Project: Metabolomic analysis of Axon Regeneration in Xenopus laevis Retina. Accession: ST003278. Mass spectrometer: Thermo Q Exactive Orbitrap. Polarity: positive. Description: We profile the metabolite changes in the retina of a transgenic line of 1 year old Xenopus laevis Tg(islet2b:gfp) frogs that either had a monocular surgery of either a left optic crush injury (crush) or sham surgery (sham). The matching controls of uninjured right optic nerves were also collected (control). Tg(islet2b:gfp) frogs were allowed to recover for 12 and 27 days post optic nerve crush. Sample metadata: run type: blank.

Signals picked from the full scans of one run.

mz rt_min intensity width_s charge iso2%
173.0782 11.60 2.2e4 3 - -
213.1093 11.60 2.2e4 4 - -
298.3098 11.60 2.1e4 3 1 -
227.1249 11.60 2.1e4 3 - -
168.1129 11.60 2.1e4 3 - -
165.0507 11.60 2.0e4 5 - -
245.1355 11.60 1.9e4 3 - -
257.1354 11.60 1.9e4 5 - -
104.1073 11.66 2.0e5 3 1 -
83.0609 11.66 1.9e5 3 - -
111.0919 11.66 1.1e5 5 1 -
79.9903 11.66 8.8e4 3 - -
102.0917 11.66 7.7e4 3 - -
102.1280 11.66 7.1e4 3 - -
75.1004 11.66 5.8e4 3 - -
97.0764 11.66 5.7e4 3 - -
106.0459 11.66 4.8e4 4 - -
208.0390 11.66 4.2e4 5 - -
95.0608 11.66 3.7e4 4 - -
74.0719 11.66 3.5e4 3 - -
81.0453 11.66 3.1e4 3 - -
192.0615 11.66 2.8e4 5 - -
90.0918 11.66 2.7e4 3 - -
85.0765 11.66 2.4e4 4 - -
100.1124 11.66 2.3e4 3 - -
181.9879 11.66 2.0e4 5 - -
88.1125 11.66 1.9e4 4 - -
173.0782 11.70 2.2e4 5 - -
104.1073 11.75 1.1e5 3 - -
83.0609 11.75 8.6e4 3 - -
79.9902 11.75 5.2e4 3 - -
102.0916 11.75 3.8e4 3 - -
106.0459 11.75 2.3e4 3 - -
130.1590 11.78 7.8e4 10 - -
208.0390 11.78 3.3e4 5 - -
271.1510 11.78 3.2e4 5 - -
74.0970 11.79 2.7e5 3 - -
182.1901 11.79 1.1e5 12 - -
313.1979 11.86 2.7e5 13 - -
113.1075 11.86 2.2e5 5 - -
105.0426 11.86 1.5e5 7 - -
125.1074 11.86 9.1e4 3 - -
274.1701 11.86 9.0e4 3 1 -
127.1230 11.86 7.4e4 3 - -
217.1044 11.86 6.8e4 3 - -
208.0391 11.86 6.7e4 3 - -
305.1565 11.86 5.0e4 7 - -
271.1511 11.86 4.6e4 8 1 -
255.1562 11.86 4.6e4 3 - -
192.0615 11.86 3.9e4 3 - -
338.1491 11.86 3.8e4 7 - -
341.2657 11.86 3.1e4 3 - -
349.1827 11.86 3.1e4 8 - -
315.1773 11.86 3.1e4 5 - -
327.2500 11.86 2.4e4 3 - -
141.1021 11.86 2.4e4 3 - -
151.0351 11.86 2.4e4 6 - -
259.1512 11.86 2.3e4 5 - -
355.2813 11.86 2.2e4 3 - -
181.9880 11.86 2.1e4 6 - -
226.9511 11.86 2.1e4 3 - -
350.3258 11.90 2.2e4 13 - -
83.0609 11.92 2.5e5 3 - -
324.1506 11.92 2.2e5 7 1 -
337.1458 11.92 2.2e5 3 - -
102.1281 11.92 1.7e5 3 - -
102.0917 11.92 1.6e5 3 - -
111.0919 11.92 1.6e5 3 1 -
79.9903 11.92 1.3e5 3 - -
215.1251 11.92 1.2e5 2 1 -
75.1004 11.92 1.1e5 3 - -
182.1901 11.92 1.0e5 7 - -
127.1230 11.92 9.3e4 3 - -
97.0764 11.92 8.7e4 3 - -
95.0608 11.92 7.0e4 4 - -
268.2114 11.92 6.7e4 7 1 -
336.2738 11.92 6.7e4 11 - -
106.0460 11.92 6.4e4 3 - -
261.1305 11.92 6.2e4 3 - -
251.1849 11.92 6.0e4 7 1 -
255.1562 11.92 5.4e4 3 - -
90.0918 11.92 5.3e4 3 - -
85.0766 11.92 5.1e4 3 - -
88.1126 11.92 5.1e4 3 - -
222.1697 11.92 4.4e4 3 - -
100.1124 11.92 4.4e4 3 - -
342.1013 11.92 4.2e4 7 - -
81.0453 11.92 4.1e4 3 - -
86.0969 11.92 4.0e4 3 - -
341.2657 11.92 4.0e4 3 - -
114.1109 11.92 3.8e4 3 - -
114.1279 11.92 3.6e4 3 - -
208.0391 11.92 3.0e4 3 - -
99.0920 11.92 3.0e4 5 - -
250.2009 11.92 2.8e4 13 - -
105.1106 11.92 2.8e4 5 - -
192.0615 11.92 2.7e4 3 - -
141.1021 11.92 2.6e4 3 - -
301.0747 11.92 2.3e4 3 - -
123.0792 11.92 2.2e4 7 - -
245.1356 11.92 2.2e4 3 - -
278.0667 11.92 2.1e4 3 - -
106.0865 11.92 2.1e4 4 - -
155.1177 11.92 2.1e4 3 - -
87.0922 11.92 1.9e4 6 - -
173.0782 11.97 2.2e4 3 - -
144.9819 11.98 3.2e5 3 - -
263.0884 11.98 3.2e5 3 1 -
113.1075 11.98 3.1e5 3 1 -
337.1457 11.98 2.5e5 3 1 -
146.9801 11.98 1.5e5 3 1 -
215.1251 11.98 1.4e5 2 1 -
125.1073 11.98 1.2e5 3 1 -
196.2057 11.98 1.1e5 4 1 -
127.1229 11.98 1.0e5 2 1 -
217.1043 11.98 1.0e5 3 1 -
251.1848 11.98 8.0e4 3 1 -
305.1564 11.98 7.3e4 3 1 -
261.1304 11.98 7.3e4 3 1 -
256.2993 11.98 7.0e4 3 1 -
208.0390 11.98 7.0e4 2 - -
271.1510 11.98 6.1e4 3 - -
342.1011 11.98 6.0e4 3 1 -
255.1562 11.98 5.9e4 2 - -
341.2655 11.98 5.0e4 2 - -
222.1696 11.98 4.6e4 3 - -
192.0614 11.98 3.7e4 2 - -
141.1020 11.98 3.3e4 2 - -
355.2811 11.98 3.2e4 2 - -
250.2008 11.98 3.2e4 3 - -
259.1511 11.98 3.1e4 3 - -
155.1540 11.98 3.1e4 3 - -
327.2499 11.98 3.0e4 2 - -
229.1407 11.98 2.7e4 3 - -
301.0747 11.98 2.6e4 2 - -
213.1093 11.98 2.5e4 4 - -
151.0350 11.98 2.5e4 3 - -
291.2159 11.98 2.4e4 3 - -
226.0117 11.98 2.4e4 5 - -
226.9511 11.98 2.3e4 2 - -
245.1355 11.98 2.3e4 2 - -
405.0525 11.98 2.3e4 3 - -
227.0335 11.98 2.3e4 5 - -
167.0126 11.98 2.2e4 12 - -
336.3101 11.98 2.2e4 3 - -
155.1176 11.98 2.2e4 3 - -
174.1850 11.98 2.1e4 3 - -
227.1249 11.98 2.1e4 4 - -
141.1384 11.98 2.1e4 3 - -
165.0507 11.98 2.1e4 3 - -
289.1406 11.98 2.1e4 2 - -
181.9879 11.98 2.0e4 2 - -
277.0772 11.98 2.0e4 3 - -
206.0771 11.98 1.9e4 3 - -
153.1384 11.98 1.9e4 3 - -
130.1590 12.05 1.1e5 28 - -
182.1901 12.05 1.1e5 21 - -
326.2531 12.05 8.1e4 27 1 -
354.2843 12.05 4.3e4 31 1 -
460.2756 12.05 3.3e4 22 1 -
366.2844 12.05 3.2e4 18 1 -
474.2913 12.05 2.6e4 28 1 -
581.3651 12.05 1.9e4 36 - -
105.0426 12.06 2.4e5 3 - -
308.2426 12.09 1.7e5 26 1 -
279.0836 12.09 1.0e5 9 - -
255.1562 12.09 6.0e4 8 - -
208.0391 12.09 5.0e4 4 - -
391.1927 12.09 3.1e4 26 - -
576.4096 12.09 2.8e4 31 - -
532.3835 12.09 2.6e4 29 - -
192.0615 12.09 2.4e4 8 - -
389.1770 12.09 2.0e4 17 - -
167.1541 12.11 8.3e4 7 - -
620.4358 12.11 2.4e4 27 - -
83.0609 12.12 2.1e5 4 - -
102.1280 12.12 1.3e5 5 - -
102.0917 12.12 1.0e5 4 - -
79.9903 12.12 8.7e4 4 - -
95.0608 12.12 5.4e4 4 - -
106.0459 12.12 4.9e4 6 - -
97.0764 12.12 4.7e4 5 - -
86.0969 12.12 4.2e4 4 - -
88.1126 12.12 4.0e4 5 - -
81.0453 12.12 3.7e4 4 - -
85.0765 12.12 3.4e4 6 - -
90.0918 12.12 2.8e4 6 - -
100.1124 12.12 2.6e4 7 - -
123.0792 12.12 2.4e4 6 - -
337.1457 12.22 3.2e5 6 1 2
277.1136 12.22 2.6e5 6 1 -
125.1073 12.22 1.5e5 6 1 -
127.1230 12.22 1.4e5 6 1 -
217.1044 12.22 1.4e5 6 - -
304.2993 12.22 1.2e5 6 1 -
332.3305 12.22 1.2e5 6 1 -
256.2994 12.22 1.2e5 6 1 -
298.3099 12.22 1.1e5 6 1 -
251.1849 12.22 1.0e5 6 - -
268.2114 12.22 1.0e5 6 1 -
305.1565 12.22 1.0e5 6 - -
282.3150 12.22 8.8e4 6 1 8
255.1562 12.22 8.1e4 3 - -
271.1511 12.22 7.4e4 6 1 11
354.1480 12.22 7.2e4 15 1 -
300.3256 12.22 7.1e4 6 1 -
387.0864 12.22 6.9e4 6 - -
371.0916 12.22 6.7e4 6 - -
349.1826 12.22 5.7e4 6 1 -
495.0897 12.22 5.1e4 6 1 -
332.2118 12.22 5.1e4 6 - -
208.0391 12.22 5.1e4 3 - -
327.2500 12.22 5.0e4 6 - -
259.1512 12.22 4.8e4 6 - -
300.2012 12.22 4.6e4 23 - -
355.2813 12.22 4.5e4 3 - -
315.1773 12.22 4.3e4 6 1 -
141.1021 12.22 4.3e4 3 - -
344.2273 12.22 4.2e4 26 1 -
139.1228 12.22 4.1e4 6 - -
226.9511 12.22 3.8e4 6 - -
256.1750 12.22 3.6e4 27 1 -
511.0847 12.22 3.6e4 6 1 -
155.1541 12.22 3.5e4 6 - -
155.1177 12.22 3.5e4 6 - -
245.1356 12.22 3.4e4 6 - -
213.1094 12.22 3.2e4 6 - -
393.2088 12.22 3.0e4 23 1 -
350.1662 12.22 3.0e4 7 - -
174.1850 12.22 3.0e4 6 - -
493.3128 12.22 2.9e4 6 - -
167.0126 12.22 2.8e4 4 - -
192.0615 12.22 2.7e4 3 - -
388.2534 12.22 2.7e4 17 1 -
280.0868 12.22 2.7e4 6 - -
507.3285 12.22 2.5e4 6 - -
360.3618 12.22 2.5e4 6 - -
141.1384 12.22 2.4e4 6 - -
301.1616 12.22 2.4e4 3 - -
350.3259 12.22 2.4e4 27 - -
226.0117 12.22 2.4e4 4 - -
537.3390 12.22 2.3e4 26 - -
405.0526 12.22 2.3e4 6 - -
278.0666 12.22 2.2e4 6 - -
329.1929 12.22 2.1e4 22 1 -
223.1689 12.22 2.1e4 3 - -
151.0351 12.22 2.0e4 3 - -
231.1199 12.22 2.0e4 6 - -
488.3572 12.22 1.9e4 23 - -
296.2427 12.23 1.2e5 23 - -
336.2738 12.23 7.4e4 23 - -
240.1801 12.23 3.8e4 17 1 -
336.3102 12.23 2.6e4 6 - -
590.4253 12.23 2.1e4 27 1 -
346.3098 12.23 2.0e4 6 - -
322.1349 12.23 1.9e4 6 - -
331.2085 12.33 2.8e5 24 - -
353.1447 12.33 2.6e5 25 - -
215.1252 12.33 2.1e5 6 1 -
83.0609 12.33 2.1e5 3 - -
79.9903 12.33 1.2e5 3 - -
127.1230 12.33 1.1e5 3 - -
111.0919 12.33 8.8e4 3 - -
342.1013 12.33 8.6e4 9 - -
261.1305 12.33 7.9e4 3 - -
86.0969 12.33 7.5e4 4 - -
255.1563 12.33 6.7e4 3 1 -
95.0608 12.33 5.9e4 4 - -
97.0764 12.33 5.6e4 4 - -
341.2657 12.33 5.0e4 3 1 -
222.1697 12.33 4.9e4 3 1 -
301.0747 12.33 4.7e4 6 1 -
85.0765 12.33 4.4e4 5 - -
81.0453 12.33 4.4e4 7 - -
327.2500 12.33 4.0e4 3 1 -
371.2398 12.33 3.9e4 26 1 -
229.1408 12.33 3.8e4 3 - -
250.2009 12.33 3.7e4 8 1 -
100.1124 12.33 3.6e4 6 - -
208.0391 12.33 3.5e4 4 - -
226.9511 12.33 3.4e4 3 - -
173.0783 12.33 3.3e4 8 - -
114.1279 12.33 3.3e4 11 - -
355.2813 12.33 3.1e4 3 1 -
90.0918 12.33 3.0e4 5 - -
99.0920 12.33 2.7e4 12 - -
141.1021 12.33 2.7e4 3 - -
187.0939 12.33 2.4e4 3 - -
213.1094 12.33 2.4e4 3 - -
322.2947 12.33 2.2e4 6 - -
257.1355 12.33 2.1e4 3 - -
199.0010 12.33 2.1e4 3 - -
227.1250 12.33 2.1e4 3 - -
123.0792 12.33 2.1e4 3 - -
380.2131 12.33 2.0e4 17 - -
289.1406 12.33 2.0e4 7 - -
212.1490 12.33 1.9e4 4 - -
227.0336 12.33 1.9e4 5 - -
226.0118 12.33 1.9e4 4 - -
449.2867 12.33 1.9e4 6 1 -
192.0615 12.33 1.9e4 4 - -
106.0865 12.33 1.9e4 6 - -
102.1280 12.35 2.0e5 4 1 -
102.0917 12.35 1.8e5 4 1 -
88.1126 12.35 6.7e4 4 - -
557.1786 12.37 8.9e4 11 1 6
602.2363 12.37 4.3e4 6 1 8
630.2676 12.37 2.5e4 6 1 -
105.0426 12.40 2.3e5 3 1 -
102.1281 12.43 1.0e5 4 - -
83.0609 12.43 9.2e4 4 - -
102.0917 12.43 7.6e4 3 - -
79.9903 12.43 5.8e4 3 - -
86.0969 12.43 3.9e4 3 - -
88.1125 12.43 2.7e4 4 - -
97.0764 12.43 2.2e4 4 - -
95.0608 12.43 2.0e4 3 - -
83.0609 12.51 2.7e5 3 - -
102.1281 12.51 2.2e5 3 1 -
102.0917 12.51 1.8e5 3 - -
75.1004 12.51 1.2e5 3 - -
79.9903 12.51 1.1e5 3 - -
86.0969 12.51 1.0e5 3 - -
111.0919 12.51 8.8e4 3 - -
88.1126 12.51 8.4e4 3 - -
95.0608 12.51 7.8e4 3 - -
105.1106 12.51 5.1e4 3 - -
97.0764 12.51 4.8e4 3 - -
81.0453 12.51 4.2e4 3 - -
85.0765 12.51 3.5e4 3 - -
100.1124 12.51 3.4e4 3 - -
90.0918 12.51 3.4e4 3 - -
123.0792 12.51 3.2e4 3 - -
167.1541 12.57 6.5e4 15 - -
113.1076 12.58 2.5e5 4 1 -
83.0609 12.58 2.0e5 4 - -
102.1281 12.58 1.7e5 5 - -
102.0917 12.58 1.4e5 4 - -
127.1230 12.58 1.3e5 4 1 -
125.1074 12.58 1.3e5 5 - -
557.1787 12.58 1.2e5 15 1 7
79.9903 12.58 1.1e5 4 - -
296.2427 12.58 1.0e5 14 1 -
86.0970 12.58 7.3e4 4 - -
326.2532 12.58 7.3e4 14 - -
95.0608 12.58 7.0e4 5 - -
341.2657 12.58 6.6e4 5 - -
255.1563 12.58 6.5e4 5 - -
88.1126 12.58 6.4e4 4 - -
300.2013 12.58 5.7e4 8 1 -
111.0919 12.58 5.4e4 4 - -
106.0460 12.58 4.9e4 9 - -
327.2501 12.58 4.4e4 5 - -
229.1408 12.58 4.0e4 5 - -
155.1541 12.58 3.9e4 5 - -
355.2814 12.58 3.8e4 5 - -
81.0453 12.58 3.6e4 5 - -
354.2844 12.58 3.5e4 14 1 -
245.1357 12.58 3.5e4 5 - -
74.0719 12.58 3.3e4 9 - -
105.1107 12.58 3.2e4 4 - -
97.0764 12.58 3.1e4 5 - -
100.1125 12.58 3.0e4 4 - -
174.1851 12.58 2.9e4 5 - -
278.0668 12.58 2.8e4 5 - -
141.1021 12.58 2.7e4 4 - -
532.3835 12.58 2.7e4 15 - -
114.1279 12.58 2.7e4 5 - -
551.2526 12.58 2.7e4 11 - -
85.0766 12.58 2.5e4 5 - -
474.2914 12.58 2.5e4 15 - -
366.2845 12.58 2.4e4 14 - -
537.3391 12.58 2.2e4 14 - -
317.0488 12.60 2.4e4 14 1 -
103.9558 12.60 2.3e4 8 - -
602.2364 12.64 4.8e4 14 1 -
630.2678 12.64 2.6e4 15 - -
279.0837 12.67 2.6e5 4 1 11
226.9511 12.67 5.9e4 5 - -
327.2500 12.67 5.8e4 5 1 -
229.1408 12.67 5.7e4 5 1 -
173.0783 12.67 5.2e4 5 - -
213.1094 12.67 3.8e4 5 - -
187.0939 12.67 3.7e4 5 - -
250.2009 12.67 3.3e4 5 - -
350.3260 12.67 2.7e4 14 - -
336.3102 12.67 2.3e4 11 1 -
224.1853 12.67 2.2e4 6 - -
338.1413 12.67 2.1e4 11 - -
201.1095 12.67 1.9e4 5 - -
158.9639 12.67 1.9e4 5 - -
331.2085 12.68 3.1e5 5 1 -
337.1458 12.68 3.0e5 5 1 -
113.1075 12.68 2.3e5 5 1 -
332.3306 12.68 1.9e5 5 1 3
298.3100 12.68 1.6e5 5 1 -
304.2994 12.68 1.6e5 5 1 -
308.2426 12.68 1.5e5 6 1 -
217.1044 12.68 1.4e5 5 1 -
127.1230 12.68 1.3e5 5 1 -
